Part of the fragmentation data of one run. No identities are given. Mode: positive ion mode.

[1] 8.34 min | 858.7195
543.4415=4
545.4604=7
547.4727=5
561.4508=13
563.4677=5
569.4554=5
571.4730=6
573.4876=13
587.4698=7
599.5027=12
805.6695=3
823.6796=68
841.6884=9
858.7095=100

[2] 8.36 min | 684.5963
264.2415=2
265.2366=2
383.3035=4
384.3151=8
385.3224=13
386.3241=10
387.3307=6
407.3119=3
408.3195=4
409.3269=13
410.3266=14
411.3333=8
438.3530=2
577.5179=5
578.5175=10
579.5198=21
667.5782=5
684.5952=100

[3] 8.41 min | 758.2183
147.0663=2
207.0340=2
221.0862=4
266.9988=1
281.0512=19
295.1010=1
326.9708=2
341.0181=9
355.0726=6
369.1265=1
415.0360=7
429.0890=10
503.1076=13
524.4838=1
739.6478=6
740.6584=1
741.1996=1
758.2216=100

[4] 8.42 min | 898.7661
313.2743=17
549.4869=19
551.5046=100
573.4855=41
589.4825=45
590.4834=17
591.4952=34
601.4492=25
607.4924=53
615.5012=11
625.5037=40
627.4609=24
810.5635=11
829.7295=29
863.7209=48
881.6892=66
881.7273=16
881.7551=13

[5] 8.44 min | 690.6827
261.2181=7
287.2385=10
369.3304=50
412.3611=16
445.3104=8
467.4170=13
520.4434=14
575.5035=14
575.5383=7
589.6221=7
590.6177=7
602.5199=35
655.5636=23
672.5672=13
672.5896=14
673.5698=31
673.5959=9
690.6846=100

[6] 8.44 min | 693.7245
88.1138=30
337.2743=20
338.2780=17
339.2921=8
340.2954=8
393.3368=11
394.3361=6
395.3215=7
395.3522=21
396.3129=5
396.3557=26
606.6192=6
630.6157=11
648.6228=7
658.5837=100
676.5728=9
676.6041=19
693.7228=66

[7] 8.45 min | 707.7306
407.3169=51
408.3206=64
409.3328=56
410.3358=74
411.3476=6
412.3513=6
435.3477=8
436.3513=16
489.3943=6
490.3981=18
492.4141=6
518.4288=7
520.4454=20
573.4849=6
574.4919=28
601.5190=14
602.5220=100
690.5746=23

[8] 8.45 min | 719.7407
88.1132=43
266.2899=5
309.2760=4
421.3281=7
422.3268=7
423.3548=6
424.3481=7
446.3296=4
448.3488=6
474.3709=4
491.3829=6
548.4725=8
560.4681=6
600.5029=10
602.5157=5
632.6396=24
701.6617=13
719.7394=100

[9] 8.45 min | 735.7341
88.1140=44
262.2531=7
435.3445=7
436.3528=29
437.3516=38
438.3576=29
439.3734=15
491.4037=8
492.4008=9
520.4323=6
548.4633=7
600.5072=10
601.5090=15
602.5154=33
630.6221=38
648.6303=11
718.5883=25
735.7311=100

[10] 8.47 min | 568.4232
105.0699=3
145.0991=6
147.1183=4
157.0960=4
159.1164=3
163.1060=3
165.1301=3
171.1242=3
175.1485=3
177.1285=3
177.1670=2
268.2118=1
275.1887=3
444.3567=4
444.3817=11
476.3686=20
536.4503=20
568.4225=100

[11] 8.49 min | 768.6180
313.2741=14
339.2896=12
577.5181=100
595.5269=4

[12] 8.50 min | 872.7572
263.1665=9
439.3393=17
467.3762=23
523.4724=18
547.4699=10
551.5043=12
573.4833=25
575.4314=12
575.4935=56
576.5101=12
590.4811=10
599.4331=20
599.5021=18
601.4750=27
616.4974=14
627.4647=12
837.6923=73
855.6688=100

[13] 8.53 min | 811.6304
493.4284=15
494.4303=23
495.4395=28
496.4441=41
519.4420=21
520.4424=40
521.4573=63
522.4589=100
523.4730=7
524.4816=15
547.4725=20
548.4769=44
549.4886=12
550.4902=19
575.5014=13
576.5096=31
776.6859=47
794.6938=35

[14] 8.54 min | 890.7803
561.4854=32
563.4982=14
573.4705=14
575.4857=19
577.5190=21
587.4631=12
591.4692=20
601.5066=13
613.4882=17
617.4776=25
619.4745=8
631.4951=9
634.5007=10
837.7031=14
839.7134=53
855.7149=100
872.7361=26
873.7352=50

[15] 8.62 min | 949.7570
491.3704=13
492.3733=14
603.5331=34
604.5369=64
606.5515=14
615.4987=41
616.4990=84
631.4930=12
632.4948=24
649.4999=18
650.5050=32
774.6331=48
828.6767=12
880.7505=12
896.7342=13
898.7490=100
914.7483=31
932.7549=55

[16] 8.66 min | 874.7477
291.1965=6
549.4886=20
559.4744=6
561.4901=6
573.4888=9
575.4324=7
575.5043=6
577.4966=12
578.5247=4
597.4886=5
599.5026=5
601.4434=19
601.5181=5
603.4724=11
629.4779=9
839.7104=54
857.6891=36
874.7368=100

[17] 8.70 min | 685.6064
383.3156=5
384.3191=13
385.3238=21
386.3260=12
409.3326=8
410.3360=24
411.3392=39
412.3431=28
413.3541=3
439.3692=3
440.3743=3
550.4921=2
551.4987=5
552.4971=10
578.5225=7
579.5240=16
580.5301=48
685.6078=100

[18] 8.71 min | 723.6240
59.0640=12
579.3607=3
580.3662=5
632.6266=4
706.5054=75
723.6226=100

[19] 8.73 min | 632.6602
252.2681=9
264.2694=100
282.2799=15
602.6235=4
614.6229=26

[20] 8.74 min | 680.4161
95.0924=6
263.2380=9
381.2976=27
383.3180=69
407.3127=60
409.3308=26
411.3430=7
495.2800=6
547.4813=6
551.3320=6
575.5027=100
607.3925=19
645.6037=4
663.4697=69

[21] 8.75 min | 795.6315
467.3704=7
493.3886=63
494.3936=100
495.4061=55
496.4080=84
521.4223=13
521.4482=8
522.4244=29
523.4657=7
571.4696=8
572.4821=10
576.5026=12
577.5304=9
578.5211=32
605.5532=19
605.5720=10
606.5530=95
778.6612=10

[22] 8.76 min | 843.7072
277.2154=2
523.4687=1
531.4449=1
547.4741=1
549.4874=12
561.4578=5
563.4668=1
575.5023=1
586.4598=1
587.4669=16
589.4838=8
615.4941=6
703.5869=1
719.5843=1
825.6609=1
825.7001=8
826.6580=1
843.7035=100

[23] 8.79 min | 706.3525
149.1023=18
383.3209=22
407.3166=86
409.3359=90
433.3374=20
435.3487=15
461.3556=8
489.3825=43
495.4370=25
523.4643=66
523.4830=82
549.4988=23
577.5209=100
601.5149=24
601.5336=6
689.5968=6

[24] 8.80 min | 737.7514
436.3490=34
437.3574=57
438.3612=91
439.3680=100
440.3716=52
465.3847=22
491.4010=30
492.4063=35
519.4320=37
520.4352=52
521.4449=33
522.4469=35
548.4714=26
549.4789=30
550.4796=38
603.5242=39
604.5267=85
720.6116=44

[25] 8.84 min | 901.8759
291.1979=11
292.1993=6
467.3744=6
468.3786=7
552.5100=7
575.5030=12
576.5070=22
600.5056=7
601.5076=6
602.4593=6
602.5189=9
603.4677=11
604.4716=30
627.4625=24
628.4662=46
866.7296=27
883.7352=11
884.7078=100

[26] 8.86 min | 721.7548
88.1134=50
337.2731=13
338.2772=10
422.3367=7
423.3490=7
423.3762=16
424.3549=13
424.3902=13
448.3495=14
450.3638=6
536.4752=6
549.4952=9
550.4926=22
575.5038=9
576.5063=25
634.6495=19
686.6121=60
721.7549=100

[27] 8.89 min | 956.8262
88.1144=27
577.5107=10
599.5042=16
601.5181=21
602.5219=13
603.5289=19
613.4839=14
623.5072=9
625.5251=14
627.5316=24
639.4985=19
641.5189=27
821.6588=11
903.7391=29
905.7565=100
921.7399=88
938.7694=26
939.7545=9

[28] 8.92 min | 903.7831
575.5056=5
576.4973=4
585.4879=4
586.4933=6
587.5060=6
588.5057=12
599.5040=6
600.5096=9
602.5216=4
630.4800=6
867.7436=4
868.7454=100
886.7345=11

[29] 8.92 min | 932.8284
599.5005=18
601.5214=34
602.5256=18
603.5336=68
604.5391=16
605.5386=18
613.4819=11
614.4843=23
615.4945=52
617.5091=23
631.4906=17
632.4972=18
633.5087=77
879.7340=33
881.7527=83
897.7486=100
914.7639=21
915.7618=26

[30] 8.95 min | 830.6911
88.1137=15
518.4594=7
519.4415=54
521.4562=10
533.4188=10
547.4692=18
571.4698=17
573.4860=82
574.4913=76
575.5037=28
576.5075=8
599.5023=100
601.5164=76
602.5213=29
603.5308=7
795.6534=6
812.7219=38
813.6552=26

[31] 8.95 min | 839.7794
521.4565=20
522.4600=33
523.4716=56
524.4763=89
547.4736=39
548.4762=89
549.4885=50
550.4916=100
551.5001=15
552.5058=29
565.4771=6
566.4833=7
575.5016=18
576.5068=43
577.5195=5
578.5239=13
804.7141=39
822.7252=24

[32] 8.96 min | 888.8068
571.4722=14
573.4879=17
574.4904=5
575.5020=58
577.5152=8
589.4814=33
590.4857=13
591.4950=44
597.4874=17
599.5035=7
601.5178=39
603.5303=9
614.4850=5
615.4968=40
617.5099=13
835.7170=7
853.7252=100
871.7312=22

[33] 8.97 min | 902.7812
549.4898=5
575.5024=10
577.5175=20
585.4857=11
587.5017=18
589.5168=6
599.5001=10
601.5169=10
603.4609=12
603.5220=7
629.4771=23
867.7434=100
885.7089=26

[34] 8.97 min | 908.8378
574.4907=15
575.4988=31
576.5079=28
577.5156=58
578.5220=23
579.5287=34
589.4802=14
590.4857=16
591.4929=25
600.5055=20
601.5098=26
616.5038=20
617.5084=48
635.5228=19
855.7372=21
857.7499=100
873.7479=55
891.7548=17

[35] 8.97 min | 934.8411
88.1140=17
577.5206=18
600.5060=12
601.5154=30
602.5225=14
603.5298=50
605.5480=67
615.4969=81
617.5127=85
619.5286=31
633.5098=21
635.5194=33
775.6468=18
881.7548=29
883.7587=64
899.7673=100
917.7350=13
917.7764=29

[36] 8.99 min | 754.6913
88.1145=31
495.4411=37
523.4730=90
551.5052=12
577.5238=6
754.6823=100

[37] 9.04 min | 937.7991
578.5283=15
591.4948=22
592.5027=33
603.5323=17
604.5406=33
606.5521=19
616.5013=23
617.5123=17
618.5161=34
619.5298=35
620.5306=69
624.5048=16
638.4982=18
664.5096=36
849.6554=82
902.7834=55
919.7360=50
920.7475=100

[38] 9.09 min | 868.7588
537.4875=40
549.4862=35
550.4861=90
551.4928=94
552.5058=8
553.5109=9
561.4901=24
575.4974=36
576.5069=58
577.5065=100
578.5187=46
579.5229=41
580.5298=8
591.5016=9
604.5356=13
605.5436=18
833.7444=68
851.7579=41

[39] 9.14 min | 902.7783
291.1972=5
575.5015=9
577.5186=11
587.5009=4
589.5114=9
591.5229=2
601.5176=11
602.4842=2
603.4984=34
604.5035=3
605.5115=14
607.5115=2
615.4920=6
617.5107=6
629.4761=26
867.7415=19
885.7161=39
902.7684=100

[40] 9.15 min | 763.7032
463.3792=26
464.3821=38
465.3947=71
466.3975=100
489.3942=32
490.3975=57
491.4107=31
492.4131=56
518.4289=33
519.4415=21
520.4440=47
546.4598=48
548.4752=47
574.4911=43
575.5041=24
576.5063=75
602.5223=36
746.6362=31

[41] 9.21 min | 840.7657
521.4550=8
523.4707=32
524.4728=8
525.4791=9
543.4397=5
545.4471=5
549.4876=100
551.5021=90
565.4830=5
566.4863=18
567.4895=24
577.5182=15
594.5127=7
595.5191=8
805.7249=12
823.7244=26

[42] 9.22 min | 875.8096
562.4891=6
575.5012=100
576.4984=14
577.5199=40
578.5157=17
590.4913=5
601.5166=60
602.5181=40
603.5342=42
604.5349=6
616.5013=9
619.5259=7
840.7396=8
857.7596=47
858.7495=70

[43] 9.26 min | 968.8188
601.5212=12
603.5240=12
607.5566=4
651.5314=19
653.5461=6
915.7831=4
933.7852=71
951.7891=6
968.8156=100

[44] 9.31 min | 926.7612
313.2758=3
331.2654=2
339.2884=2
573.4947=1
575.5012=7
577.5162=14
591.5033=2
599.4957=2
611.4846=2
617.5097=2
627.4764=11
629.5002=6
635.4783=3
653.4866=24
855.7400=2
891.7172=19
909.7482=7
926.7682=100

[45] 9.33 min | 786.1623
88.1184=18
161.1363=15
250.2628=83
488.4659=100
488.4869=80
490.5123=43
524.4775=62
525.4800=18
526.4834=45
553.5114=9
563.4844=63
563.5175=80
575.5079=42
599.5048=14
601.5236=38
603.5179=43
603.5538=19
768.7224=86

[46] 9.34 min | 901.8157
575.4998=6
599.4990=9
600.5093=7
601.5168=92
602.5212=36
603.5330=37
604.5106=9
604.5458=6
605.5521=7
606.5526=7
607.5601=6
616.5042=10
617.5081=13
618.5124=6
619.5270=17
866.7578=17
883.7767=46
884.7760=100

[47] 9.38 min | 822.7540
74.0997=2
88.1142=2
102.1291=40
521.4644=3
523.4929=2
549.3921=3
549.4905=10
563.4994=11
575.4991=4
577.5247=3
578.5176=3
591.5510=3
633.5660=4
804.7763=2
805.6163=2
805.6483=4
805.7685=7
822.7452=100

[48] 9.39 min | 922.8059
575.5016=22
577.5117=16
589.5099=14
591.5350=51
593.5476=19
601.5185=27
603.5296=38
604.5361=77
605.5373=97
607.5628=11
617.5101=22
630.5530=13
631.5488=24
649.4579=13
869.7592=16
871.7718=21
887.7829=100
905.8073=24

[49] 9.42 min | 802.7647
503.4061=36
505.4253=100
507.4405=40
517.4253=19
522.5251=36
529.4208=19
531.4410=21
545.4561=20
559.4739=19
573.4863=20
578.5219=30
579.5268=38
585.4896=15
587.5002=18
599.5024=40
601.5176=37
784.7529=34
785.6649=39

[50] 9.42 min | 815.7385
494.4310=14
515.4078=10
516.4135=16
517.4265=57
518.4291=100
519.4416=50
520.4450=83
543.4398=11
544.4441=22
548.4774=11
572.4771=20
574.4922=10
597.4890=26
598.4918=77
599.5055=20
600.5058=53
780.6569=15
798.6691=93

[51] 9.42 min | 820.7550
74.0983=29
100.1135=9
521.4373=11
522.4481=8
522.5226=14
523.4660=15
523.5319=21
524.4660=14
547.3732=11
549.4781=17
563.4581=12
563.4843=13
575.5035=22
577.5195=17
591.5340=11
802.7635=13
803.6778=11
803.7691=100

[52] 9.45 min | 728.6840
453.3896=31
454.3964=88
455.3959=100
467.4048=21
468.4106=68
469.4167=67
481.4240=25
482.4266=68
483.4284=61
497.4423=14
509.4564=23
510.4625=71
511.4633=94
524.4741=14
525.4745=25
538.4925=48
539.4937=95
553.5076=16

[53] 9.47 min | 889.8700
116.1434=9
574.4936=6
575.5046=30
576.5070=58
577.5172=23
578.5196=38
589.4843=18
590.4855=32
591.4983=17
592.5023=28
602.5184=10
604.5367=5
615.4966=42
616.5014=86
617.5132=9
618.5154=12
854.7333=28
872.7421=100

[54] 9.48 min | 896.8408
576.5057=6
577.5181=37
578.5229=93
579.5259=100
580.5399=6
581.5416=5
603.5355=14
604.5379=48
605.5411=58
606.5541=5
607.5577=5
861.7811=38
879.7919=28

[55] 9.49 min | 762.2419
239.2399=6
463.3826=11
465.3806=9
465.3988=9
488.4822=12
489.3907=42
490.4949=18
495.4403=12
519.4384=24
523.4724=6
547.4700=9
575.5006=21
575.5195=22
577.5206=100

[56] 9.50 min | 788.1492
250.2540=37
467.4104=20
488.4860=100
490.5007=75
491.3932=22
491.4168=54
492.4988=22
493.4282=19
495.4430=19
515.4246=32
519.4390=24
573.4866=49
575.4991=45
577.4969=17
601.5116=59
603.5395=32
770.7335=52
771.6462=55

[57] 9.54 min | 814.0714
88.1118=28
468.4184=25
493.4267=82
516.5144=26
516.5291=52
517.4239=100
519.4348=30
519.4496=26
521.4531=35
527.4148=26
547.4547=54
553.5113=45
571.4727=27
573.4871=18
575.5084=28
575.5303=18
591.5320=28
797.6649=32

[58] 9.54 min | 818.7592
518.4290=23
519.4377=58
520.4442=99
521.4475=100
522.4599=25
523.4628=24
545.4518=19
546.4599=30
547.4633=36
573.4825=19
574.4910=24
575.4943=33
599.5036=12
600.5067=50
601.5103=77
602.5217=16
603.5256=23
801.6865=68

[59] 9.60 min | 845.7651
545.4503=27
546.4583=62
547.4648=92
548.4716=97
549.4808=64
550.4822=38
572.4749=15
573.4813=32
574.4865=35
577.5200=10
589.4830=18
598.4905=13
599.4965=32
600.5013=43
601.5114=32
602.5145=32
810.6982=11
828.7084=100

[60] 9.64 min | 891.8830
116.1438=6
574.4929=4
575.5052=8
576.5065=17
577.5182=32
578.5222=74
590.4863=8
591.4977=23
592.5016=49
594.5203=6
600.5081=7
604.5364=6
617.5111=42
618.5161=100
856.7484=15
874.7549=71

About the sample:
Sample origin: Homo sapiens
Sample: treatment: vehicle control (untreated); material: white adipose tissue; method: positive ion mode
Study: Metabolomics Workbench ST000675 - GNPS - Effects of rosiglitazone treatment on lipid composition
